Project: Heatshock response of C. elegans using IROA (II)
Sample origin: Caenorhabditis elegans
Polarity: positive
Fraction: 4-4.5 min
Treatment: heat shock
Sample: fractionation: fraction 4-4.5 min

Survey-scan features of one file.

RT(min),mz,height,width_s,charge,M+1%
2.24,84.0808,5.7e7,2,-,-
2.24,129.0522,9.8e6,4,1,4
2.33,130.0499,1.8e7,4,1,8
2.35,84.0808,5.7e7,2,-,-
2.39,84.0808,5.7e7,3,-,-
2.40,142.0626,1.4e7,4,1,5
2.41,137.0458,1.3e7,4,1,5
2.41,102.9703,1.1e7,41,-,-
2.45,84.0808,5.8e7,7,-,-
2.53,84.0808,5.9e7,4,-,-
2.53,79.0179,9.2e6,11,-,-
2.55,159.9691,8.4e6,9,-,-
2.60,84.0808,5.7e7,6,-,-
2.62,79.0179,9.3e6,3,-,-
2.71,159.9691,8.8e6,4,-,-
2.71,79.0179,8.2e6,4,-,-
2.73,84.0809,5.1e7,2,-,-
2.78,163.1229,9.4e6,9,-,-
2.84,84.0808,5.4e7,6,1,0
2.87,84.0808,5.5e7,5,-,-
2.87,79.0179,8.2e6,31,-,-
2.87,84.9597,5.9e6,158,-,-
2.88,139.0503,4.6e7,5,1,1
2.88,121.0397,1.5e7,5,1,6
2.88,159.9692,8.1e6,11,-,-
2.88,120.9809,7.7e6,156,1,1
2.88,148.9760,6.1e6,155,-,-
2.92,102.9703,1.2e7,57,-,-
2.97,159.9692,8.1e6,3,-,-
2.98,171.1492,1.5e7,5,1,10
2.99,159.9692,8.1e6,18,-,-
3.03,132.1020,4.9e7,5,-,-
3.03,138.1220,4.3e7,5,1,0
3.03,137.1187,1.5e7,5,-,-
3.03,133.1053,1.4e7,5,1,16
3.03,84.0808,5.7e7,8,1,0
3.06,211.1190,4.3e7,6,-,-
3.06,213.1256,3.5e7,6,1,7
3.06,212.1223,1.6e7,6,-,-
3.10,84.0808,5.4e7,5,-,-
3.21,84.0808,4.7e7,8,-,-
3.22,172.0924,8.1e6,5,-,-
3.24,166.0724,9.0e6,5,1,3
3.27,136.1154,6.2e6,5,-,-
3.27,132.1020,7.2e7,5,-,-
3.27,138.1220,6.0e7,6,-,-
3.27,133.1053,2.1e7,5,1,16
3.27,137.1188,2.0e7,6,-,-
3.27,86.0964,7.1e6,5,-,-
3.38,84.0809,3.7e7,1,-,-
3.39,84.0808,3.7e7,4,-,-
3.43,182.0813,1.2e7,5,-,-
3.44,191.1113,1.2e7,5,-,-
3.44,190.1080,6.2e6,5,-,-
3.56,118.0863,8.4e6,118,-,-
3.57,84.0808,3.8e7,2,-,-
3.60,84.0808,4.1e7,2,-,-
3.66,84.0808,5.1e7,4,-,-
3.69,90.5259,9.1e6,6,-,-
3.71,84.0808,5.7e7,3,-,-
3.74,84.0809,5.6e7,1,-,-
3.74,116.1070,1.0e7,14,-,-
3.75,167.0129,1.0e7,11,1,6
3.75,170.1176,6.1e6,3,-,-
3.75,194.0745,7.7e6,3,1,4
3.76,188.0543,7.9e6,3,-,-
3.76,166.0724,1.1e8,2,-,-
3.76,172.0924,1.0e8,3,1,4
3.76,171.0891,4.4e7,3,-,-
3.76,167.0756,3.5e7,2,1,15
3.76,170.0857,8.2e6,2,-,-
3.77,241.1546,2.3e7,10,-,-
3.77,242.1579,1.4e7,10,-,-
3.77,253.1948,1.3e7,10,-,-
3.77,252.1915,1.2e7,10,-,-
3.77,385.1288,8.3e6,2,-,-
3.77,193.5700,6.8e6,2,2,17
3.77,386.1325,6.4e6,2,1,36
3.77,251.1882,6.3e6,10,-,-
3.78,193.0680,8.0e6,3,1,15
3.78,200.0916,6.3e6,2,-,-
3.78,199.5899,5.9e6,2,1,11
3.78,127.0679,9.3e6,37,1,3
3.78,156.1384,8.4e6,3,1,10
3.79,294.1197,4.5e7,3,-,-
3.79,306.1599,4.2e7,2,-,-
3.79,305.1566,3.1e7,2,-,-
3.79,295.1231,2.8e7,2,1,30
3.79,157.0817,1.5e7,2,1,3
3.79,151.0615,1.4e7,2,-,-
3.79,304.1532,1.1e7,2,-,-
3.80,362.0859,1.1e7,2,-,-
3.80,372.1196,8.5e6,2,1,4
3.80,363.0895,6.2e6,2,1,23
3.81,84.0808,7.1e7,6,-,-
3.81,112.0506,7.5e6,2,-,-
3.82,231.1452,1.1e7,2,-,-
3.82,120.0445,1.1e7,34,-,-
3.82,268.1041,2.3e7,3,-,-
3.82,278.1376,1.9e7,2,1,11
3.82,269.1074,1.3e7,2,1,23
3.82,277.1342,1.2e7,2,-,-
3.84,294.1324,2.0e7,3,1,16
3.84,285.1023,1.0e7,3,1,25
3.85,284.0988,1.8e7,3,-,-
3.85,293.1290,1.3e7,3,-,-
3.85,157.0735,1.3e7,3,1,18
3.85,152.0567,1.1e7,3,1,17
3.85,157.0972,6.4e6,2,-,-
3.85,137.0459,1.6e8,3,1,14
3.85,142.0626,1.5e8,3,1,14
3.85,269.0881,6.2e7,3,-,-
3.85,279.1217,5.3e7,3,1,13
3.85,141.0593,4.8e7,3,-,-
3.85,138.0493,4.4e7,3,1,15
3.85,270.0916,3.5e7,3,1,23
3.85,278.1183,3.5e7,3,-,-
3.85,277.1149,1.3e7,3,-,-
3.85,548.2072,9.9e6,2,1,36
3.85,546.1996,9.0e6,3,-,-
3.85,556.2334,6.5e6,2,-,-
3.85,537.1693,6.2e6,3,-,-
3.85,276.1115,6.1e6,3,-,-
3.86,547.2030,1.6e7,2,-,-
3.86,538.1730,8.6e6,2,-,-
3.86,84.0808,7.8e7,2,-,-
3.86,141.0593,4.8e7,3,-,-
3.87,159.1129,4.4e7,3,-,-
3.87,166.1363,2.7e7,3,-,-
3.87,165.1330,1.8e7,3,-,-
3.87,160.1162,1.6e7,3,-,-
3.87,164.1297,1.0e7,3,-,-
3.88,218.1388,2.8e8,3,-,-
3.88,219.1421,1.4e8,3,1,24
3.88,228.1722,1.3e8,3,-,-
3.88,227.1688,1.2e8,3,-,-
3.88,226.1655,6.0e7,3,-,-
3.88,225.1622,2.6e7,3,-,-
3.88,224.1588,1.3e7,3,-,-
3.88,145.0785,9.6e6,37,-,-
3.88,138.0550,8.8e6,10,-,-
3.88,83.0606,6.2e6,17,-,-
3.89,84.0808,7.6e7,2,-,-
3.89,194.1789,1.5e7,2,-,-
3.89,193.1755,6.9e6,2,-,-
3.90,182.0674,8.9e7,3,-,-
3.90,187.1554,2.4e7,2,-,-
3.90,195.1822,2.3e7,2,-,-
3.90,188.0874,8.3e7,2,-,-
3.90,187.0841,3.4e7,2,-,-
3.90,183.0707,2.9e7,2,1,16
3.90,186.0808,6.5e6,3,-,-
3.90,198.0622,6.5e6,2,-,-
3.90,204.0823,6.1e6,2,-,-
3.91,187.1115,5.3e7,3,-,-
3.91,186.1082,2.9e7,3,-,-
3.91,181.0913,2.0e7,3,1,20
3.91,185.1048,7.1e6,2,-,-
3.91,180.0881,5.6e7,3,-,-
3.92,151.0966,6.5e7,2,1,7
3.92,173.0785,2.3e7,3,1,7
3.92,168.1231,2.2e7,2,1,7
3.92,84.0809,6.2e7,1,-,-
3.92,196.1544,1.0e7,2,1,9
3.93,262.1650,2.3e7,3,-,-
3.93,274.2051,1.5e7,3,-,-
3.93,263.1683,1.3e7,3,1,28
3.93,273.2018,1.3e7,3,-,-
3.93,84.0809,6.7e7,2,-,-
3.93,194.1039,3.8e7,2,-,-
3.93,202.1306,3.0e7,2,-,-
3.93,201.1272,2.0e7,2,-,-
3.93,195.1075,1.1e7,3,1,14
3.93,203.1371,1.0e7,2,1,25
3.93,200.1238,6.0e6,3,-,-
3.96,132.1022,6.5e6,3,-,-
3.98,100.1122,2.8e7,1,-,-
3.99,100.1130,4.6e7,2,1,7
3.99,263.0982,2.2e7,3,1,12
4.00,162.1063,7.4e6,3,1,7
4.00,156.0863,7.1e6,2,1,6
4.00,159.0876,6.9e7,2,1,6
4.00,153.0674,6.5e7,3,1,4
4.00,158.0842,2.3e7,3,-,-
4.00,122.0976,1.1e7,3,1,10
4.00,137.0472,6.2e6,3,1,14
4.01,154.0708,2.0e7,3,1,7
4.03,102.0342,1.4e7,12,-,-
4.03,167.0134,1.2e7,10,1,5
4.04,84.0812,7.3e7,7,-,-
4.04,169.0910,1.4e7,2,-,-
4.04,164.0742,1.4e7,2,-,-
4.05,131.0490,7.8e6,1,-,-
4.05,367.1499,1.3e7,2,-,-
4.05,331.2172,1.0e7,3,-,-
4.05,175.1225,8.2e6,1,-,-
4.05,383.2034,6.4e6,2,-,-
4.06,128.1075,5.8e8,2,-,-
4.06,121.0840,2.9e8,1,-,-
4.06,322.1871,1.1e7,3,-,-
4.06,368.1532,1.1e7,2,1,39
4.06,110.0776,1.0e7,1,-,-
4.06,323.1905,8.2e6,2,-,-
4.06,328.2071,7.2e6,3,-,-
4.06,125.0975,1.4e7,5,-,-
4.06,176.1228,7.1e6,3,-,-
4.07,111.0810,3.2e7,2,-,-
4.07,149.0597,3.0e7,5,-,-
4.07,209.0918,2.6e7,2,-,-
4.07,219.1251,2.1e7,2,1,26
4.07,218.1219,1.2e7,2,-,-
4.07,139.0759,1.1e7,4,-,-
4.07,107.0491,8.5e6,4,-,-
4.07,120.0807,9.0e8,5,-,-
4.07,128.1075,6.8e8,3,1,0
4.07,121.0840,3.7e8,3,-,-
4.07,127.1042,3.2e8,5,-,-
4.07,170.0995,4.1e7,5,-,-
4.07,123.0907,1.7e7,2,-,-
4.07,176.1131,1.6e7,4,-,-
4.07,157.0866,1.4e7,5,-,-
4.07,104.0575,1.2e7,3,-,-
4.07,210.0950,1.1e7,2,-,-
4.08,166.0862,4.1e9,4,-,-
4.08,175.1161,4.0e9,4,1,0
4.08,174.1130,2.0e9,4,-,-
4.08,167.0894,1.8e9,5,-,-
4.08,173.1097,4.9e8,3,-,-
4.08,168.0927,4.1e8,5,-,-
4.08,172.1063,9.5e7,4,-,-
4.08,169.0961,9.4e7,5,-,-
4.08,122.0873,8.2e7,2,-,-
4.08,126.1008,7.2e7,3,-,-
4.08,171.1030,3.3e7,4,-,-
4.08,158.0898,3.1e7,4,-,-
4.08,103.0542,2.6e7,4,-,-
4.08,140.0792,1.8e7,3,-,-
4.08,114.0726,1.0e7,4,-,-
4.08,132.0524,8.8e6,2,-,-
4.08,124.0941,7.6e6,4,-,-
4.08,118.0651,6.4e6,4,-,-
4.08,131.0491,1.9e7,4,-,-
4.08,150.0630,1.5e7,4,-,-
4.08,328.1386,9.0e6,2,-,-
4.08,190.0857,6.0e6,5,-,-
4.09,132.0524,7.9e6,2,-,-
4.10,166.1414,7.8e6,2,-,-
4.10,175.1759,7.3e6,2,-,-
4.11,166.0804,1.2e7,2,-,-
4.11,105.0924,1.0e7,1,1,4
4.11,231.1338,6.3e6,3,-,-
4.12,166.1436,8.4e6,1,-,-
4.12,175.1782,8.0e6,1,-,-
4.13,84.0808,7.2e7,3,-,-
4.13,100.0757,1.9e7,3,-,-
4.16,158.1177,8.2e6,3,1,8
4.16,84.0808,7.2e7,3,-,-
4.17,102.0339,1.5e7,11,-,-
4.18,281.1067,1.3e7,3,1,13
4.18,302.1962,7.1e6,3,1,17
4.19,384.1152,6.4e6,3,-,-
4.21,195.1229,1.5e8,3,1,9
4.21,217.1048,4.4e7,3,1,8
4.21,240.1806,2.6e7,3,1,10
4.21,212.1494,2.4e7,3,1,8
4.21,243.0265,7.8e6,3,-,-
4.25,231.0837,1.6e7,2,1,10
4.25,470.2410,6.7e6,3,1,38
4.26,220.1181,3.4e8,3,-,-
4.26,229.1480,2.5e8,3,1,0
4.26,228.1448,1.8e8,3,-,-
4.26,221.1213,1.5e8,3,1,25
4.26,242.0998,7.7e7,3,-,-
4.26,227.1414,7.3e7,3,-,-
4.26,251.1300,5.2e7,3,-,-
4.26,226.1381,4.4e7,3,-,-
4.26,250.1266,3.8e7,3,-,-
4.26,243.1032,3.5e7,3,1,25
4.26,225.1347,2.9e7,3,-,-
4.26,224.1314,2.0e7,3,-,-
4.26,249.1233,1.6e7,3,-,-
4.26,248.1200,9.7e6,3,-,-
4.26,83.0604,8.5e6,47,1,6
4.26,247.1166,5.9e6,3,-,-
4.28,84.0808,4.7e7,4,-,-
4.31,208.1458,1.9e7,3,-,-
4.31,199.1157,1.7e7,3,-,-
4.31,207.1425,9.4e6,3,-,-
4.31,200.1190,8.0e6,3,1,21
4.31,205.1271,1.0e8,3,1,1
4.31,204.1238,5.0e7,3,-,-
4.31,197.1003,4.1e7,3,1,24
4.31,144.1026,6.4e6,3,-,-
4.31,188.1006,6.3e6,3,-,-
4.32,196.0970,8.5e7,3,-,-
4.32,203.1204,1.2e7,3,-,-
4.32,154.1340,1.1e7,3,-,-
4.32,237.1234,8.5e6,3,-,-
4.32,246.1536,8.5e6,3,1,27
4.32,161.1574,7.6e6,3,1,5
4.32,179.0703,6.4e6,3,-,-
4.32,136.0758,6.1e6,3,-,-
4.32,238.1267,5.9e6,3,-,-
4.33,102.0339,1.5e7,2,-,-
4.34,161.1000,8.5e6,5,-,-
4.34,163.1067,6.1e6,5,-,-
4.34,158.0813,4.4e7,5,-,-
4.34,160.0880,3.0e7,5,-,-
4.34,159.0847,2.3e7,5,-,-
4.34,163.0980,2.1e7,5,-,-
4.34,161.0914,1.0e7,5,-,-
4.34,165.1048,1.0e7,5,-,-
4.34,162.0947,9.1e6,5,-,-
4.34,164.1014,8.7e6,5,-,-
4.34,180.0632,7.8e6,4,-,-
4.36,309.1558,3.3e7,3,-,-
4.36,311.1623,2.1e7,3,1,23
4.36,310.1599,1.5e7,3,-,-
4.39,302.1962,2.1e7,2,1,15
4.39,157.0836,5.9e6,4,1,6
4.40,243.1912,4.3e7,3,1,1
4.40,242.1879,3.2e7,3,-,-
4.40,241.1846,1.3e7,3,-,-
4.40,148.0442,6.1e6,2,-,-
4.40,232.1544,3.6e7,3,-,-
4.40,233.1578,2.0e7,3,1,27
4.40,143.0275,9.0e6,3,-,-
4.45,102.0339,1.8e7,9,-,-
4.45,239.1489,1.1e7,2,1,10
4.45,256.1754,7.4e6,2,1,10
4.45,210.0986,6.2e6,3,-,-
4.51,84.0809,2.7e7,1,-,-
4.51,102.0339,1.8e7,3,-,-
4.54,84.0808,2.7e7,6,-,-
4.59,102.0339,1.8e7,3,-,-
4.60,135.1016,6.7e7,6,1,0
4.60,157.0836,9.4e6,5,1,6
4.60,152.1282,6.8e6,5,1,7
4.63,102.0339,1.9e7,6,-,-
4.67,300.2016,1.4e7,3,1,12
4.68,84.0808,2.4e7,2,-,-
4.71,84.0808,2.3e7,1,-,-
4.72,84.0808,2.4e7,4,-,-
4.75,125.9863,1.1e7,26,-,-
4.76,114.0914,9.5e7,10,1,0
4.76,115.0947,6.4e6,9,1,4
4.76,102.0339,1.9e7,5,-,-
4.79,102.0339,1.9e7,3,-,-
4.79,125.9862,1.1e7,14,-,-
4.81,227.1753,4.3e7,5,1,13
4.81,84.0808,2.3e7,2,-,-
4.83,84.0808,2.2e7,4,-,-
4.88,344.2279,2.1e7,3,1,15
4.96,84.0808,2.1e7,6,-,-
4.97,102.0339,1.8e7,6,-,-
4.99,84.0809,1.8e7,2,-,-
5.00,125.9862,9.6e6,2,-,-
5.06,125.9863,9.8e6,6,-,-
5.07,388.2541,2.4e7,3,1,18
5.08,130.1591,1.4e8,3,1,0
5.08,131.1624,1.2e7,3,1,4
5.09,102.0339,1.8e7,3,-,-
5.13,135.0838,2.3e7,16,1,6
5.19,149.1173,4.8e7,3,1,8
5.19,102.0339,1.7e7,4,-,-
5.19,171.0991,1.2e7,4,1,8
5.19,84.0808,1.9e7,2,-,-
5.24,102.0339,1.6e7,1,-,-
5.24,432.2804,1.9e7,3,1,20
5.24,84.0809,1.9e7,2,-,-
5.25,83.0604,8.5e6,15,-,-
5.25,250.1801,2.0e7,3,1,28
5.28,102.0339,1.7e7,1,-,-
5.29,84.0808,1.9e7,2,-,-
5.29,171.0991,7.3e6,3,1,9
5.35,207.1591,1.2e7,27,-,-
5.38,84.0808,2.0e7,6,-,-
5.39,476.3067,1.4e7,3,1,21
5.41,84.0808,1.8e7,1,-,-
5.42,102.0339,1.6e7,2,-,-
5.45,84.0808,2.0e7,5,-,-
5.45,102.0339,1.9e7,3,-,-
5.45,122.5472,1.1e7,239,-,-
5.45,83.0604,8.3e6,11,-,-
5.45,182.9852,7.8e6,139,-,-
5.46,125.9862,9.5e6,24,-,-
5.46,87.0441,1.1e7,4,1,4
5.47,177.1122,3.1e7,5,1,9
5.47,194.1388,9.4e6,5,1,9
5.48,120.0557,1.3e7,7,1,7
5.51,102.0339,1.7e7,6,-,-
5.53,520.3331,8.8e6,3,1,24
5.55,125.9862,9.1e6,10,-,-
5.61,170.1175,5.9e6,3,1,10
5.78,102.0339,1.5e7,2,-,-
5.81,453.3436,2.5e7,3,1,26
5.82,84.0808,1.8e7,9,-,-
5.82,125.9862,8.7e6,12,-,-
5.93,125.9862,8.1e6,2,-,-
5.93,84.0808,1.7e7,5,-,-
